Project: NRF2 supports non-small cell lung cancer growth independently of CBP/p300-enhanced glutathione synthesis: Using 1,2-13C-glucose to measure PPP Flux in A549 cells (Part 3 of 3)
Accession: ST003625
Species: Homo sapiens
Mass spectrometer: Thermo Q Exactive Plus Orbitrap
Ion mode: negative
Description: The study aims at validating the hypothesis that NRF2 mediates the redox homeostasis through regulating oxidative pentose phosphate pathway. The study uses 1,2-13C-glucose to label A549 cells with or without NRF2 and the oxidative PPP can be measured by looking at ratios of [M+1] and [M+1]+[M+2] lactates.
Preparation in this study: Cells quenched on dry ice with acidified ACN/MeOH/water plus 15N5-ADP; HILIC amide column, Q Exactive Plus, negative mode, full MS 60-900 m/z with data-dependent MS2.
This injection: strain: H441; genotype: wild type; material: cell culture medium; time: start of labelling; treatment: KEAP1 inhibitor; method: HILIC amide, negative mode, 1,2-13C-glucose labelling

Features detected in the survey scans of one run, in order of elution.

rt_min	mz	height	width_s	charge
0.13	99.925	1.4e5	6	-
0.13	60.992	7.3e4	2	-
0.13	117.019	1.3e6	1	-
0.13	91.029	1.2e6	1	-
0.13	122.035	6.6e5	1	-
0.13	157.051	5.4e5	1	-
0.13	143.035	5.3e5	1	-
0.13	93.008	3.7e5	1	-
0.13	124.050	3.4e5	1	-
0.13	156.030	2.5e5	1	-
0.13	119.024	2.2e5	1	-
0.13	182.046	1.5e5	2	-
0.13	154.026	1.4e5	2	-
0.13	168.030	1.3e5	2	-
0.13	127.015	1.2e5	2	-
0.13	123.019	9.9e4	7	-
0.13	136.051	9.8e4	2	-
0.14	105.988	1.2e6	1	-
0.14	85.998	6.9e5	1	-
0.14	136.891	6.8e5	1	-
0.14	115.920	4.4e5	1	-
0.14	114.935	1.1e6	1	-
0.14	123.901	7.6e5	1	-
0.14	121.028	7.3e5	5	1
0.14	132.867	4.3e5	2	-
0.14	146.907	3.4e5	1	-
0.14	134.864	2.9e5	1	-
0.14	137.023	2.7e5	1	-
0.14	96.008	2.4e5	17	-
0.14	135.894	2.2e5	1	-
0.14	159.938	2.0e5	2	-
0.14	213.055	1.8e5	1	-
0.14	148.906	1.7e5	2	-
0.14	147.946	1.6e5	1	-
0.14	112.998	1.6e5	4	-
0.14	87.008	1.6e5	23	-
0.14	75.007	1.6e5	6	-
0.14	72.992	1.4e5	4	-
0.14	139.014	1.3e5	2	-
0.14	126.055	1.2e5	4	-
0.14	66.009	1.2e5	9	-
0.14	129.018	1.1e5	5	-
0.14	165.030	1.1e5	2	-
0.14	138.019	9.9e4	5	-
0.14	249.844	9.3e4	3	-
0.14	94.029	9.1e4	3	-
0.14	103.002	7.9e4	3	-
0.14	116.034	7.4e4	2	-
0.14	68.024	7.4e4	3	-
0.14	163.014	7.3e4	2	-
0.14	247.844	7.3e4	3	-
0.15	337.906	1.3e6	3	-
0.15	119.016	1.2e6	3	-
0.15	167.877	6.2e5	3	-
0.15	339.904	5.0e5	2	-
0.15	139.998	3.7e5	2	-
0.15	112.039	2.0e5	4	-
0.15	171.873	1.8e5	3	-
0.15	178.843	1.7e5	2	-
0.15	346.872	1.6e5	2	-
0.15	166.014	1.6e5	4	-
0.15	110.024	1.6e5	4	-
0.15	112.014	1.6e5	4	-
0.15	110.035	1.6e5	3	-
0.15	370.916	1.5e5	4	-
0.15	74.023	1.5e5	3	-
0.15	180.839	1.3e5	2	-
0.15	224.976	1.2e5	2	-
0.15	89.023	1.2e5	22	-
0.15	99.044	1.1e5	15	-
0.15	122.024	1.1e5	6	-
0.15	111.019	1.0e5	6	-
0.15	155.070	9.6e4	2	-
0.15	167.009	9.3e4	2	-
0.15	154.014	9.3e4	2	-
0.15	112.003	8.8e4	2	-
0.15	182.009	8.3e4	3	-
0.15	127.000	8.7e5	7	-
0.15	381.882	6.5e5	40	-
0.15	383.881	6.4e5	20	-
0.15	112.984	4.7e5	2	-
0.15	236.953	4.2e5	44	-
0.15	257.939	3.4e5	4	-
0.15	142.019	3.3e5	56	-
0.15	134.046	2.9e5	3	-
0.15	248.850	2.9e5	2	-
0.15	192.883	2.6e5	1	-
0.15	278.001	2.3e5	20	-
0.15	176.843	2.1e5	4	-
0.15	560.875	1.9e5	3	-
0.15	223.019	1.8e5	1	-
0.15	259.936	1.5e5	2	-
0.15	111.008	1.4e5	2	-
0.15	153.030	1.2e5	3	-
0.15	143.990	1.2e5	10	-
0.15	197.093	1.2e5	2	-
0.15	284.958	9.3e4	6	-
0.15	293.820	8.2e4	1	-
0.16	98.024	7.0e5	9	-
0.16	249.099	5.3e5	5	-
0.16	190.883	2.6e5	3	-
0.16	109.040	1.8e5	9	-
0.16	390.848	1.8e5	19	-
0.16	147.011	1.3e5	7	-
0.16	348.870	1.3e5	3	-
0.16	562.874	1.0e5	5	-
0.16	67.029	8.1e4	1	-
0.16	273.883	9.5e4	6	-
0.16	135.970	9.7e5	3	-
0.16	156.000	2.8e5	15	-
0.16	136.990	2.0e5	3	-
0.16	327.087	1.2e5	20	-
0.16	100.039	1.1e5	8	-
0.16	125.023	9.1e4	8	-
0.16	102.063	8.0e4	11	-
0.17	95.024	1.8e5	3	-
0.17	128.034	1.3e5	14	-
0.17	305.023	7.3e4	22	-
0.17	87.044	8.6e5	7	-
0.17	115.075	6.8e5	3	-
0.17	134.894	5.6e5	3	-
0.17	86.023	3.0e5	16	-
0.17	127.050	1.3e5	6	-
0.17	114.018	1.3e5	5	-
0.17	125.035	8.3e4	7	-
0.17	126.018	8.2e4	4	-
0.17	255.196	7.9e4	7	-
0.17	248.944	7.2e4	2	-
0.18	60.019	3.0e5	3	-
0.18	249.002	7.5e4	2	-
0.18	69.008	1.2e6	2	-
0.19	113.023	9.2e4	15	-
0.19	73.028	1.1e6	28	-
0.19	148.969	1.2e5	4	-
0.19	398.124	1.2e5	4	-
0.19	471.943	1.1e5	10	-
0.19	113.060	1.1e5	8	-
0.19	116.971	9.8e4	4	-
0.19	196.903	8.8e4	7	-
0.20	135.970	1.1e6	1	-
0.20	72.008	2.8e5	12	-
0.20	85.028	2.1e5	20	-
0.20	127.039	1.1e5	20	-
0.20	211.170	9.4e4	11	-
0.20	156.944	8.9e4	2	-
0.20	220.995	7.7e4	6	-
0.20	103.039	7.2e4	9	-
0.20	425.124	1.6e5	44	-
0.20	348.043	1.2e5	6	-
0.20	251.059	7.9e4	4	-
0.20	125.899	7.8e4	2	-
0.20	154.050	7.6e4	4	-
0.20	127.000	8.1e5	2	-
0.20	71.013	1.9e5	14	-
0.21	137.966	8.3e4	4	-
0.21	248.846	5.2e5	7	-
0.22	135.970	9.3e5	1	-
0.22	155.107	1.4e5	15	-
0.22	100.003	9.8e4	22	-
0.23	172.957	8.3e5	57	-
0.23	134.046	2.4e5	46	-
0.23	105.045	1.6e5	6	-
0.23	130.991	1.1e6	8	-
0.23	248.963	7.0e5	116	-
0.23	113.034	1.2e5	3	-
0.23	117.928	7.8e5	6	-
0.23	118.029	1.5e5	11	-
0.23	140.034	7.5e4	7	-
0.24	101.060	9.9e5	22	-
0.24	120.015	9.0e4	9	-
0.24	323.961	8.2e4	10	-
0.24	200.023	8.1e4	19	-
0.25	95.024	1.6e5	7	-
0.25	114.018	1.1e5	13	-
0.26	127.075	1.7e5	5	-
0.26	116.971	1.1e5	6	-
0.26	129.091	6.7e5	8	-
0.26	249.100	5.3e5	5	-
0.26	314.930	1.2e5	5	-
0.26	248.948	1.1e5	10	-
0.27	87.044	8.1e5	13	-
0.27	95.951	8.6e4	7	-
0.27	249.002	8.2e4	2	-
0.27	178.842	7.3e4	8	-
0.27	137.035	1.1e5	9	-
0.27	266.078	8.5e4	11	-
0.28	135.970	1.1e6	4	-
0.28	119.016	1.0e6	2	-
0.28	91.029	7.3e5	11	-
0.28	85.003	4.7e5	13	-
0.28	328.071	1.3e5	27	-
0.28	116.079	7.2e4	15	-
0.29	99.019	1.7e5	19	-
0.29	126.904	1.6e5	9	-
0.29	82.040	1.1e5	14	-
0.29	248.944	8.8e4	5	-
0.30	119.016	1.1e6	3	-
0.30	169.123	1.4e5	36	-
0.30	146.907	1.2e5	3	-
0.30	129.091	7.1e5	8	-
